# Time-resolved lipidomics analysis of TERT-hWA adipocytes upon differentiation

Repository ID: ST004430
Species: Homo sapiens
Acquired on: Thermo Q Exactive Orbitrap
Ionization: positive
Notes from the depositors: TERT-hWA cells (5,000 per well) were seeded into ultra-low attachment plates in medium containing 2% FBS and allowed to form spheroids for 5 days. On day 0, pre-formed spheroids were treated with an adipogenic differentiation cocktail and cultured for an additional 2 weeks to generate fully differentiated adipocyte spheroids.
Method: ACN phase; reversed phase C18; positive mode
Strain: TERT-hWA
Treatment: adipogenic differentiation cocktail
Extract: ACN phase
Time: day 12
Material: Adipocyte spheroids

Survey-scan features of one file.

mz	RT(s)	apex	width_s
1113.7665	1962	5.3e4	11
343.1157	1962	5.0e4	13
287.0895	1962	4.9e4	13
252.1445	1964	6.7e4	11
315.0844	1964	6.4e4	11
357.1316	1964	3.6e4	11
355.1159	1964	2.8e4	13
314.0979	1970	3.6e4	16
252.1601	1970	3.5e4	38
724.7958	1970	2.3e4	16
918.7844	1970	2.2e4	13
442.8705	1973	8.9e4	19
306.8952	1973	8.3e4	24
510.8582	1973	7.4e4	19
374.8828	1973	6.6e4	22
578.8457	1973	6.3e4	19
646.8328	1973	5.3e4	14
714.8209	1973	4.1e4	14
308.8908	1973	3.4e4	19
782.8092	1973	3.4e4	14
444.8657	1973	3.3e4	16
512.8534	1973	2.6e4	14
580.8411	1973	2.6e4	11
656.8078	1973	2.5e4	22
545.8973	1973	1.6e4	13
376.8782	1975	2.6e4	16
766.7802	1975	2.1e4	19
477.9094	1975	1.9e4	16
834.7656	1975	1.8e4	14
720.7768	1975	1.6e4	11
712.8211	1975	1.5e4	16
573.8502	1975	1.5e4	11
902.7541	1975	1.5e4	11
534.8674	1975	1.4e4	16
686.8268	1978	2.7e4	19
782.7653	1978	2.7e4	16
698.7936	1978	2.5e4	19
850.7530	1978	2.4e4	19
584.8026	1978	2.3e4	22
576.8462	1978	2.2e4	22
